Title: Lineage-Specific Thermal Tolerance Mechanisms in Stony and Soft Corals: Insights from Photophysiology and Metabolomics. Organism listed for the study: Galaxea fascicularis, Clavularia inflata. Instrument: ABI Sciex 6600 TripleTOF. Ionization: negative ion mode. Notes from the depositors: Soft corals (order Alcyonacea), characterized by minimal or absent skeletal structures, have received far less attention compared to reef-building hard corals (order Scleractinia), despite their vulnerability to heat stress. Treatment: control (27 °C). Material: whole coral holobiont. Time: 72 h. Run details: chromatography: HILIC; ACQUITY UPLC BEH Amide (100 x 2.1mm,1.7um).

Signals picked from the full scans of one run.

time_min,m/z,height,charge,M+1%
1.17,578.311,4.2e6,-,-
1.17,110.025,4.1e6,-,-
1.17,100.999,3.9e6,-,-
1.17,253.072,3.8e6,-,-
1.17,757.503,3.7e6,-,-
1.17,220.062,3.0e6,-,-
1.17,980.719,2.7e6,-,-
1.17,564.295,2.4e6,-,-
1.17,205.051,1.5e6,-,-
1.18,550.315,9.9e6,-,-
1.18,591.305,9.6e6,-,-
1.18,124.040,5.6e6,-,-
1.18,311.223,4.4e6,-,-
1.18,425.338,4.3e6,1,31
1.18,331.192,4.1e6,-,-
1.18,125.061,3.8e6,-,-
1.18,99.009,3.7e6,-,-
1.18,280.083,3.1e6,-,-
1.18,125.996,2.9e6,-,-
1.18,208.062,2.6e6,-,-
1.18,449.304,2.6e6,-,-
1.18,466.365,2.5e6,-,-
1.18,1069.555,2.3e6,-,-
1.18,129.970,1.9e6,-,-
1.18,511.177,1.8e6,-,-
1.18,177.067,1.7e6,-,-
1.18,126.056,1.7e6,-,-
1.18,1118.820,1.7e6,-,-
1.18,289.181,1.6e6,-,-
1.18,136.015,1.6e6,-,-
1.18,210.027,1.6e6,-,-
1.18,84.830,1.5e6,-,-
1.18,170.011,1.4e6,-,-
1.18,588.448,1.4e6,-,-
1.18,1132.838,1.2e6,-,-
1.19,141.019,8.0e6,-,-
1.19,276.088,5.6e6,-,-
1.19,726.553,4.9e6,1,42
1.19,168.030,4.9e6,-,-
1.19,791.498,4.2e6,1,43
1.19,566.311,4.2e6,-,-
1.19,783.619,3.3e6,-,-
1.19,997.557,2.2e6,-,-
1.19,182.047,2.0e6,-,-
1.19,140.986,1.7e6,-,-
1.19,505.342,1.6e6,-,-
1.19,190.051,1.3e6,-,-
1.19,137.995,1.3e6,-,-
1.19,80.002,1.2e6,-,-
1.19,761.452,1.1e6,-,-
1.20,309.207,8.8e6,-,-
1.20,307.192,7.8e6,-,-
1.20,452.349,6.4e6,1,29
1.20,264.088,4.9e6,-,-
1.20,952.686,1.6e6,-,-
1.20,247.073,1.6e6,-,-
1.20,124.999,1.6e6,-,-
1.20,949.594,1.4e6,-,-
1.20,390.098,1.3e6,-,-
1.20,313.181,1.3e6,-,-
1.20,768.600,1.3e6,-,-
1.20,497.167,1.2e6,-,-
1.20,133.016,1.2e6,-,-
1.20,206.046,1.2e6,-,-
1.20,680.515,1.1e6,-,-
1.20,251.166,1.0e6,-,-
1.20,206.004,8.0e5,-,-
1.21,574.433,1.3e7,1,36
1.21,510.173,5.1e6,-,-
1.21,170.054,4.5e6,-,-
1.21,337.239,3.1e6,-,-
1.21,308.089,2.8e6,-,-
1.21,592.306,2.1e6,-,-
1.21,712.537,1.7e6,-,-
1.21,391.212,1.4e6,-,-
1.21,445.271,1.3e6,-,-
1.21,417.241,1.3e6,-,-
1.21,210.060,9.8e5,-,-
1.21,762.530,9.3e5,-,-
1.21,124.052,9.0e5,-,-
1.22,198.006,1.9e6,-,-
1.22,319.228,1.8e6,-,-
1.22,178.844,1.4e6,-,-
1.22,551.164,1.4e6,-,-
1.22,219.066,1.3e6,-,-
1.22,166.015,1.1e6,-,-
1.22,281.176,7.5e5,-,-
1.23,101.024,9.7e6,-,-
1.23,525.238,3.4e6,1,26
1.23,303.160,1.4e6,-,-
1.23,124.972,1.3e6,-,-
1.23,180.842,1.3e6,-,-
1.23,84.831,1.2e6,-,-
1.23,572.417,1.1e6,-,-
1.23,187.026,9.1e5,-,-
1.23,293.176,9.1e5,-,-
1.23,796.520,8.5e5,-,-
1.23,127.015,7.3e5,-,-
1.24,311.187,8.6e6,1,20
1.24,321.109,6.4e6,1,14
1.24,900.642,4.6e6,-,-
1.24,267.197,2.0e6,-,-
1.24,275.068,8.3e5,-,-
1.24,752.471,7.1e5,-,-
1.25,249.029,7.9e6,-,-
1.25,91.030,5.3e6,-,-
1.25,844.579,4.4e6,-,-
1.25,303.099,3.2e6,-,-
1.25,251.025,2.8e6,-,-
1.25,561.420,1.4e6,-,-
1.25,152.035,1.1e6,-,-
1.25,387.148,1.0e6,-,-
1.25,887.630,8.1e5,-,-
1.26,186.041,6.6e6,1,9
1.26,109.004,5.8e6,-,-
1.26,193.051,4.5e6,-,-
1.26,428.131,2.5e6,-,-
1.26,403.136,1.6e6,-,-
1.26,337.035,1.3e6,-,-
1.26,179.046,8.3e5,-,-
1.28,692.460,1.3e7,1,42
1.28,901.646,2.6e6,1,37
1.28,830.563,2.5e6,1,58
1.28,73.029,1.8e6,-,-
1.28,486.250,1.0e6,-,-
1.28,181.026,7.3e5,-,-
1.28,219.041,7.1e5,-,-
1.29,196.062,3.9e6,-,-
1.29,180.034,2.9e6,-,-
1.29,637.429,2.4e6,1,47
1.29,886.626,1.4e6,-,-
1.29,222.052,1.2e6,-,-
1.29,994.582,1.1e6,-,-
1.29,789.550,7.5e5,-,-
1.30,288.073,1.0e7,-,-
1.30,199.134,7.4e6,1,12
1.30,207.045,6.3e6,-,-
1.30,845.579,2.0e6,-,-
1.30,240.052,1.6e6,-,-
1.30,691.448,9.8e5,-,-
1.30,596.394,8.8e5,-,-
1.30,611.412,7.9e5,-,-
1.31,678.444,5.7e6,1,40
1.31,751.468,1.3e6,-,-
1.31,818.593,8.6e5,-,-
1.32,125.036,1.2e7,-,-
1.32,185.043,2.1e6,-,-
1.32,676.429,7.1e5,-,-
1.33,289.076,1.7e6,-,-
1.33,257.028,1.3e6,-,-
1.33,176.010,9.0e5,-,-
1.33,266.067,7.8e5,-,-
1.33,315.084,7.6e5,-,-
1.34,307.086,3.3e6,-,-
1.34,690.444,1.8e6,-,-
1.34,113.058,1.4e6,-,-
1.34,623.412,9.9e5,-,-
1.34,431.168,8.5e5,-,-
1.34,278.053,7.7e5,-,-
1.35,737.452,2.8e6,1,50
1.35,169.062,1.5e6,-,-
1.35,607.382,9.1e5,-,-
1.35,322.078,8.8e5,-,-
1.35,545.253,7.6e5,-,-
1.36,627.303,4.7e6,1,40
1.36,609.398,4.4e6,1,47
1.36,582.379,3.7e6,1,23
1.36,629.319,2.9e6,1,38
1.36,635.332,1.3e6,-,-
1.36,1089.570,9.6e5,-,-
1.36,306.120,8.9e5,-,-
1.36,580.363,7.5e5,-,-
1.36,992.522,6.7e5,-,-
1.37,662.413,4.8e6,1,41
1.37,1071.554,3.2e6,-,-
1.37,1075.576,1.2e6,-,-
1.37,988.616,1.1e6,-,-
1.37,123.009,1.1e6,-,-
1.37,1086.565,7.0e5,1,87
1.37,73.826,6.4e5,-,-
1.39,196.106,9.8e5,-,-
1.39,167.046,8.2e5,-,-
1.39,241.083,6.6e5,-,-
1.40,333.207,1.3e7,1,22
1.40,315.197,5.5e6,1,23
1.40,271.207,2.0e6,-,-
1.40,394.126,1.7e6,-,-
1.40,229.181,1.6e6,-,-
1.41,1073.568,4.5e6,1,59
1.41,165.031,1.3e6,-,-
1.41,126.056,7.3e5,-,-
1.42,195.103,7.4e6,-,-
1.42,353.030,1.7e6,-,-
1.42,192.042,7.9e5,-,-
1.43,155.046,8.9e6,1,6
1.43,184.025,5.9e6,-,-
1.43,91.030,5.1e6,-,-
1.43,141.031,3.6e6,-,-
1.43,111.009,3.4e6,-,-
1.43,1072.556,2.2e6,-,-
1.43,267.020,1.9e6,-,-
1.43,183.042,1.8e6,-,-
1.43,136.005,1.5e6,-,-
1.43,194.057,8.6e5,-,-
1.43,266.053,7.7e5,-,-
1.43,863.490,7.0e5,-,-
1.43,989.620,6.9e5,-,-
1.44,393.072,1.2e7,1,15
1.44,202.036,1.0e7,1,8
1.44,868.579,8.4e6,1,45
1.44,265.023,6.4e6,-,-
1.44,158.046,3.7e6,-,-
1.44,328.079,2.9e6,-,-
1.44,308.973,2.2e6,-,-
1.44,310.971,2.0e6,-,-
1.44,112.004,2.0e6,-,-
1.44,197.057,1.9e6,-,-
1.44,85.029,1.8e6,-,-
1.44,567.159,1.7e6,-,-
1.44,1049.566,1.5e6,1,58
1.44,761.411,1.4e6,-,-
1.44,210.078,1.4e6,-,-
1.44,914.649,1.3e6,-,-
1.44,786.530,1.3e6,-,-
1.44,813.549,1.1e6,-,-
1.44,115.030,1.0e6,-,-
1.44,1070.560,1.0e6,-,-
1.44,491.142,9.4e5,-,-
1.44,209.021,8.9e5,-,-
1.44,83.001,8.1e5,-,-
1.44,787.460,7.8e5,-,-
1.44,185.000,7.5e5,-,-
1.45,504.347,2.5e6,-,-
1.45,1045.538,2.0e6,1,62
1.45,134.895,1.9e6,-,-
1.45,320.063,1.4e6,-,-
1.45,645.433,9.9e5,-,-
1.46,531.357,1.2e7,1,34
1.46,404.120,1.5e6,-,-
1.46,650.413,1.5e6,-,-
1.46,866.563,1.2e6,1,62
1.46,378.265,8.9e5,-,-
1.46,177.990,6.6e5,-,-
1.47,304.068,1.2e7,1,12
1.47,128.968,8.4e6,-,-
1.47,912.634,6.3e6,1,57
1.47,854.564,5.1e6,1,54
1.47,393.301,4.6e6,1,30
1.47,568.280,4.3e6,1,22
1.47,1047.553,2.9e6,1,59
1.47,508.133,1.1e6,-,-
1.47,375.290,1.1e6,-,-
1.47,411.311,9.2e5,-,-
1.47,255.063,8.7e5,-,-
1.48,681.349,1.9e6,1,35
1.48,211.098,1.5e6,-,-
1.48,748.536,1.1e6,-,-
1.48,237.052,1.1e6,-,-
1.48,747.396,9.8e5,-,-
1.50,517.342,1.2e7,1,32
1.50,490.332,3.8e6,1,32
1.50,179.035,1.2e6,-,-
1.50,277.057,1.1e6,-,-
1.50,772.514,1.0e6,-,-
1.50,525.308,6.9e5,-,-
1.51,736.538,5.3e6,1,45
1.51,151.040,2.8e6,-,-
1.51,603.252,2.4e6,1,33
1.51,278.078,1.4e6,-,-
1.51,185.011,1.3e6,-,-
1.51,447.135,1.1e6,-,-
1.51,346.982,8.0e5,-,-
1.51,261.186,7.5e5,-,-
1.51,163.026,6.8e5,-,-
1.52,733.380,8.4e6,1,38
1.52,200.057,6.2e6,-,-
1.52,349.202,5.1e6,1,26
1.52,249.036,4.6e6,-,-
1.52,421.273,4.2e6,1,24
1.52,197.082,4.1e6,-,-
1.52,169.087,3.3e6,-,-
1.52,107.036,2.1e6,-,-
1.52,629.195,1.9e6,1,45
1.52,399.105,1.5e6,-,-
1.52,222.018,9.1e5,-,-
1.52,420.141,7.7e5,-,-
1.52,371.110,7.4e5,-,-
1.52,722.520,7.3e5,-,-
1.53,129.019,9.3e6,-,-
1.53,319.067,4.3e6,-,-
1.53,100.999,4.0e6,-,-
1.53,137.036,3.9e6,-,-
1.53,250.072,1.6e6,-,-
1.53,327.233,1.3e6,-,-
1.53,951.573,1.2e6,1,70
1.53,84.028,1.1e6,-,-
1.53,380.110,1.1e6,-,-
1.53,86.001,1.0e6,-,-
1.53,125.097,9.6e5,-,-
1.53,159.021,9.1e5,-,-
1.53,94.030,8.8e5,-,-
1.53,239.056,8.2e5,-,-
1.53,347.186,7.4e5,-,-
1.53,332.195,7.2e5,-,-
1.54,80.965,6.4e6,-,-
1.54,177.041,4.1e6,-,-
1.54,153.031,3.6e6,-,-
1.54,281.176,1.3e6,-,-
1.54,211.134,1.0e6,-,-
1.54,680.514,9.2e5,-,-
1.54,234.078,7.8e5,-,-
1.54,784.623,7.7e5,-,-
1.54,283.155,6.9e5,-,-
1.55,230.103,3.7e6,-,-
1.55,285.073,3.5e6,-,-
1.55,140.035,3.4e6,-,-
1.55,488.315,2.2e6,-,-
1.55,566.347,1.8e6,-,-
1.55,936.580,9.8e5,-,-
1.55,169.047,9.2e5,-,-
1.55,233.057,8.2e5,-,-
1.55,958.633,8.1e5,-,-
1.55,223.134,6.9e5,-,-
1.55,395.113,6.7e5,-,-
1.56,400.145,5.1e6,-,-
1.56,539.290,3.6e6,1,38
1.56,451.320,1.9e6,-,-
1.56,359.223,1.9e6,-,-
1.56,341.085,1.4e6,-,-
1.56,161.011,1.3e6,-,-
1.56,283.192,1.2e6,-,-
1.56,518.370,1.2e6,-,-
1.56,136.999,1.0e6,-,-
1.56,865.511,8.6e5,-,-
1.56,953.527,8.4e5,1,93
1.56,769.603,8.2e5,-,-
1.57,489.310,8.6e6,1,25
1.57,462.300,6.0e6,1,31
1.57,782.617,4.6e6,-,-
1.57,837.613,4.3e6,-,-
1.57,279.233,1.7e6,-,-
1.57,230.067,1.5e6,-,-
1.57,893.639,1.4e6,1,47
1.57,254.034,1.1e6,-,-
1.57,123.020,9.0e5,-,-
1.57,956.547,9.0e5,-,-
1.58,408.142,2.5e6,-,-
1.58,532.386,1.7e6,1,40
1.58,830.582,8.9e5,-,-
1.58,690.444,8.3e5,-,-
1.58,81.035,8.1e5,-,-
1.58,1018.536,7.4e5,-,-
1.58,99.045,6.6e5,-,-
1.59,98.025,1.1e7,-,-
1.59,269.078,3.3e6,-,-
1.59,339.120,1.6e6,-,-
1.59,935.578,1.5e6,-,-
1.59,146.000,1.2e6,-,-
1.59,133.052,1.1e6,-,-
1.59,513.307,9.9e5,-,-
1.59,96.046,9.0e5,-,-
1.59,287.165,8.8e5,-,-
1.59,246.062,8.1e5,-,-
1.59,319.924,8.1e5,-,-
1.59,207.042,7.5e5,-,-
1.59,287.202,7.2e5,-,-
1.59,181.016,7.1e5,-,-
1.61,255.233,8.2e6,1,17
1.61,287.089,4.7e6,-,-
1.61,491.322,3.2e6,1,30
1.61,838.617,2.3e6,1,34
1.61,534.329,2.2e6,1,32
1.61,474.299,1.7e6,-,-
1.61,610.324,1.5e6,-,-
1.61,551.344,1.4e6,-,-
1.61,955.542,1.3e6,-,-
1.61,181.038,1.2e6,-,-
1.61,929.526,1.2e6,-,-
1.61,823.597,1.1e6,-,-
1.61,671.449,1.1e6,-,-
1.61,991.515,9.4e5,1,97
1.61,555.278,9.2e5,-,-
1.61,406.126,8.7e5,-,-
1.61,573.330,8.6e5,-,-
1.61,524.408,8.6e5,-,-
1.61,527.300,8.1e5,-,-
1.61,126.056,6.4e5,-,-
1.62,509.276,1.2e7,1,34
1.62,511.292,9.7e6,1,31
1.62,552.282,9.2e6,-,-
1.62,554.297,7.3e6,1,25
1.62,571.313,4.8e6,1,33
1.62,545.253,4.2e6,1,29
1.62,277.217,2.5e6,-,-
1.62,783.619,2.4e6,-,-
1.62,855.632,2.2e6,-,-
1.62,608.309,2.2e6,1,39
1.62,171.030,2.2e6,-,-
1.62,572.272,1.6e6,-,-
1.62,322.923,1.4e6,-,-
